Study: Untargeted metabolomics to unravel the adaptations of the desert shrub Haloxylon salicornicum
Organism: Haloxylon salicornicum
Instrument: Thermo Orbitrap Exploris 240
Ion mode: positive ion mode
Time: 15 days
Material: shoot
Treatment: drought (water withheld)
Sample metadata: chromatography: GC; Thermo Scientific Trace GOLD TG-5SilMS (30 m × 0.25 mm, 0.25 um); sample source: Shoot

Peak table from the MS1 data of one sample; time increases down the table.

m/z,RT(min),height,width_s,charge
57.070,17.68,1.1e7,2,-
61.011,17.69,2.2e7,1,-
59.031,17.69,3.4e7,2,-
45.016,17.69,6.0e7,2,-
74.046,17.69,6.7e7,2,-
61.011,17.69,2.3e7,0,-
291.126,17.69,1.8e7,2,-
126.037,17.69,1.1e7,2,-
147.066,17.70,7.0e7,2,-
75.026,17.70,6.7e7,2,-
292.136,17.70,2.4e7,2,1
186.095,17.70,1.4e7,1,-
316.158,17.70,1.2e7,2,1
133.014,17.70,1.1e7,2,-
46.995,17.70,1.1e7,2,-
131.034,17.70,1.1e7,2,-
43.000,17.70,1.0e7,2,-
305.142,17.70,4.6e7,1,1
143.052,17.70,3.6e7,2,-
89.042,17.70,2.6e7,1,-
151.042,17.70,1.8e7,2,-
103.057,17.70,1.2e7,3,-
91.057,17.70,7.0e7,2,1
74.050,17.70,4.4e7,2,1
333.137,17.70,2.8e7,1,1
129.037,17.70,2.7e7,2,-
150.045,17.70,2.3e7,2,1
167.056,17.70,2.2e7,2,-
392.174,17.70,1.7e7,1,-
217.071,17.70,1.4e7,2,-
221.085,17.70,1.1e7,2,1
151.024,17.70,2.8e7,2,-
163.061,17.70,9.5e6,2,-
189.076,17.70,1.8e7,2,1
129.073,17.73,2.0e7,2,-
117.037,17.73,1.8e7,2,1
157.068,17.73,2.0e7,2,1
89.042,17.73,1.1e7,1,-
205.108,17.73,1.0e7,2,1
319.158,17.73,2.9e7,2,1
91.057,17.73,1.6e7,1,-
217.108,17.73,3.9e7,2,1
251.037,17.79,4.2e7,1,1
413.127,17.79,4.1e7,1,1
69.034,17.79,1.1e7,1,1
45.016,17.79,1.5e7,3,-
261.098,17.79,1.2e7,1,1
74.046,17.79,1.1e7,3,-
147.066,17.79,1.8e7,2,-
217.108,17.79,1.5e7,2,1
91.057,17.79,1.2e7,2,-
157.068,17.79,1.1e7,2,1
319.158,17.80,1.4e7,2,1
129.073,17.80,1.1e7,2,1
129.073,17.85,1.2e7,2,-
319.158,17.85,1.5e7,2,1
217.108,17.85,1.3e7,2,1
157.068,17.85,1.1e7,3,1
117.037,17.85,1.0e7,2,1
333.137,17.91,1.5e7,2,1
143.052,17.91,9.5e6,4,1
204.100,17.94,1.5e7,2,-
217.108,17.94,1.3e7,2,-
261.098,17.94,2.9e7,2,1
73.047,18.06,6.0e7,1,-
204.100,18.08,1.1e7,2,1
45.016,18.09,2.2e7,1,-
380.190,18.09,1.1e7,1,1
217.108,18.09,9.6e6,3,-
75.026,18.09,4.0e7,2,-
147.066,18.09,1.4e7,2,-
261.098,18.09,4.4e7,2,1
74.046,18.09,1.3e7,2,1
61.011,18.09,1.1e7,0,-
91.057,18.09,1.3e7,2,1
151.024,18.09,1.2e7,2,-
143.053,18.09,1.0e7,2,1
352.116,18.10,2.9e7,1,1
45.016,18.10,2.6e7,0,1
45.016,18.10,2.3e7,1,-
204.100,18.17,1.0e7,3,-
57.070,18.18,1.0e7,1,-
243.105,18.19,9.6e6,2,1
149.045,18.19,6.8e7,2,-
75.026,18.19,3.2e7,6,-
143.052,18.19,2.2e7,2,1
57.070,18.19,1.9e7,1,1
333.137,18.19,5.2e7,2,1
147.066,18.19,1.5e7,2,-
292.134,18.19,1.1e7,2,1
305.142,18.19,9.5e6,2,1
143.052,18.25,1.4e7,2,-
74.046,18.25,1.4e7,5,-
149.045,18.25,7.4e7,5,-
333.137,18.25,4.0e7,2,1
147.066,18.25,1.7e7,5,-
91.057,18.25,1.5e7,5,-
45.016,18.25,1.4e7,5,1
204.100,18.29,5.7e7,4,1
217.108,18.29,1.7e7,3,-
189.076,18.29,1.5e7,4,-
333.137,18.31,2.1e7,2,-
357.114,18.35,9.6e6,1,1
204.100,18.39,4.8e7,2,1
189.076,18.39,9.9e6,2,-
43.054,18.44,2.8e7,0,-
43.054,18.44,7.0e7,1,-
70.078,18.44,1.5e7,1,-
41.039,18.45,4.0e7,0,-
39.023,18.45,9.5e6,1,1
85.101,18.45,5.7e7,1,-
41.039,18.45,5.0e7,1,1
56.062,18.45,2.1e7,1,-
39.023,18.45,1.1e7,0,1
69.070,18.45,4.6e7,1,1
55.054,18.45,6.2e7,2,1
83.086,18.45,2.3e7,1,1
97.101,18.45,2.2e7,1,-
67.054,18.45,2.0e7,1,1
70.078,18.45,1.9e7,1,-
39.023,18.45,9.8e6,1,-
41.039,18.46,4.8e7,1,1
43.054,18.46,6.6e7,1,-
45.016,18.52,1.0e7,2,1
73.047,18.55,5.9e7,0,-
55.054,18.57,9.9e6,1,-
333.137,18.57,1.3e7,1,1
363.172,18.63,2.1e7,1,1
291.132,18.63,9.4e6,2,1
129.037,18.64,1.4e7,2,-
217.108,18.64,1.6e7,2,1
147.066,18.64,1.1e7,2,-
73.047,18.69,6.4e7,1,-
73.047,18.70,6.0e7,0,-
204.100,18.73,2.8e7,2,1
359.298,18.79,2.6e7,1,1
129.037,18.79,5.9e7,1,1
135.047,18.79,1.3e7,1,-
55.054,18.79,9.7e6,1,-
147.047,18.80,9.6e6,1,-
204.100,18.82,9.6e6,4,-
73.047,18.85,5.8e7,1,-
204.100,18.97,1.2e7,2,1
91.057,19.05,1.7e7,1,-
117.037,19.06,1.4e7,2,-
89.042,19.06,1.1e7,1,-
290.124,19.06,2.8e7,2,1
45.016,19.06,1.5e7,2,-
133.068,19.06,2.6e7,2,-
147.066,19.06,2.5e7,2,-
217.108,19.06,2.4e7,2,1
91.057,19.06,2.1e7,1,1
74.046,19.06,1.8e7,2,1
74.050,19.06,1.2e7,2,-
319.158,19.06,1.0e7,2,-
59.031,19.07,9.4e6,0,-
204.100,19.10,3.2e7,2,1
114.092,19.10,1.2e7,1,1
245.103,19.16,2.6e7,2,1
129.037,19.16,1.6e7,2,-
147.066,19.16,2.2e7,2,-
103.057,19.16,1.8e7,2,-
74.046,19.16,1.2e7,2,-
217.108,19.16,2.9e7,2,1
91.057,19.16,1.5e7,2,1
157.068,19.16,1.3e7,2,1
159.084,19.16,1.9e7,2,1
275.113,19.16,1.4e7,2,1
291.145,19.16,1.0e7,2,-
89.042,19.27,1.3e7,1,-
59.031,19.28,1.8e7,1,-
116.029,19.28,1.7e7,2,1
59.031,19.28,2.2e7,0,-
103.057,19.28,2.1e7,2,1
150.044,19.28,1.1e7,3,-
75.026,19.29,5.7e7,2,1
85.028,19.29,2.0e7,2,1
129.073,19.29,1.9e7,2,1
111.044,19.29,1.8e7,2,1
275.113,19.29,1.6e7,2,1
191.092,19.29,1.4e7,2,1
117.037,19.29,1.0e7,3,-
69.070,19.29,9.4e6,0,-
147.066,19.29,3.0e7,3,-
292.134,19.29,3.0e7,2,1
189.076,19.29,2.8e7,2,1
247.118,19.29,2.7e7,1,1
91.057,19.29,2.4e7,1,-
74.046,19.29,2.1e7,2,-
129.037,19.29,2.1e7,2,-
151.024,19.29,1.7e7,2,-
143.052,19.29,1.7e7,2,1
89.042,19.29,2.5e7,1,1
131.052,19.29,2.1e7,2,1
45.016,19.29,1.8e7,2,-
169.068,19.29,1.7e7,2,1
146.076,19.29,1.2e7,1,-
167.056,19.29,1.1e7,2,-
317.124,19.29,9.4e6,1,-
217.108,19.29,2.1e7,3,-
